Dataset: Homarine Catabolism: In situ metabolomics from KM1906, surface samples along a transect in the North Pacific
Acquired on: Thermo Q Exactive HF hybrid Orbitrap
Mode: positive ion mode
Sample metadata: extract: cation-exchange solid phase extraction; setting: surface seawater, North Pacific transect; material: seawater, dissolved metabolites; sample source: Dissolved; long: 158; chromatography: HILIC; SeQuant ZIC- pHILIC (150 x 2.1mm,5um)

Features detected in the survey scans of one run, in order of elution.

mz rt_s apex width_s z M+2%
146.081 296 3.5e4 51 - -
432.238 296 1.8e4 11 - -
125.082 296 1.5e4 36 - -
186.149 296 1.5e4 23 - -
97.051 297 1.8e4 32 - -
234.134 298 2.0e4 26 - -
198.149 298 1.8e4 33 - -
123.940 299 1.7e4 5 - -
86.084 299 1.5e4 14 - -
194.959 300 4.0e4 26 - -
183.186 300 2.6e4 39 - -
228.123 300 2.1e4 68 - -
165.139 300 2.0e4 103 - -
262.238 300 1.8e4 9 - -
302.306 300 1.6e4 11 - -
337.330 300 1.5e4 7 - -
168.066 301 2.4e4 58 - -
570.843 301 1.6e4 17 - -
255.075 302 2.2e4 22 - -
114.067 303 9.8e4 30 - -
75.094 303 2.8e4 103 - -
65.027 303 1.7e4 22 - -
347.150 304 1.6e4 9 - -
141.113 305 7.4e4 8 - -
105.045 305 4.0e4 23 - -
218.211 306 2.6e4 9 - -
166.086 306 1.5e4 24 - -
313.144 307 8.0e4 502 - -
196.957 307 4.6e4 21 - -
145.040 307 1.8e4 35 - -
512.086 307 1.7e4 13 - -
242.945 307 1.6e4 20 - -
186.113 307 1.6e4 20 - -
136.112 307 1.5e4 7 - -
100.040 308 2.7e4 28 - -
284.295 308 1.5e4 15 - -
216.020 308 5.1e4 29 - -
123.941 308 2.7e4 21 - -
378.906 308 1.9e4 12 - -
199.049 308 1.9e4 20 - -
210.113 308 1.7e4 25 - -
256.165 309 2.8e4 18 - -
117.066 309 2.2e4 34 - -
371.327 309 2.1e4 24 - -
409.051 309 2.1e4 24 - -
211.200 309 1.6e4 13 - -
141.113 310 8.3e4 46 - -
204.066 310 2.9e4 60 - -
195.088 310 2.9e4 80 - -
140.011 310 1.8e4 19 - -
164.054 310 1.7e4 6 - -
209.013 310 1.6e4 31 - -
227.292 310 1.6e4 18 - -
198.113 310 1.6e4 20 - -
143.083 311 8.6e4 4 - -
257.153 312 7.7e4 32 - -
264.160 312 1.6e4 17 - -
131.043 313 6.2e4 30 - -
262.172 313 3.5e4 21 - -
450.184 313 1.9e4 28 - -
237.100 313 1.8e4 18 - -
228.123 313 1.6e4 9 - -
148.039 313 1.6e4 15 - -
438.379 314 1.9e4 46 - -
300.998 315 5.7e4 30 - -
217.061 315 3.3e4 29 - -
151.109 315 3.2e4 22 - -
91.124 315 2.9e4 16 - -
340.348 315 2.4e4 49 - -
153.091 315 1.6e4 10 - -
437.345 315 1.6e4 10 - -
460.269 315 1.5e4 6 - -
104.107 315 1.5e4 18 - -
154.119 316 7.6e4 26 - -
193.134 316 2.8e4 33 - -
141.983 316 1.9e4 52 - -
208.191 316 1.7e4 6 - -
189.149 316 1.5e4 27 - -
362.900 317 2.2e4 29 - -
124.112 317 1.8e4 5 - -
98.090 318 4.1e4 7 - -
182.081 318 2.0e4 25 - -
184.038 318 2.0e4 9 - -
194.997 318 1.9e4 30 - -
134.118 318 1.8e4 17 - -
186.088 319 1.6e4 5 - -
181.061 319 1.5e4 9 - -
148.993 320 4.6e4 38 - -
240.142 320 5.8e4 98 - -
84.058 320 3.3e4 44 - -
360.181 320 3.0e4 24 - -
385.976 320 2.6e4 29 - -
208.170 320 2.5e4 15 - -
157.170 320 2.2e4 9 - -
358.234 320 2.2e4 16 - -
126.066 320 2.0e4 21 - -
316.285 320 1.8e4 52 - -
89.060 320 1.8e4 57 - -
264.159 320 1.6e4 7 - -
602.083 320 1.6e4 23 - -
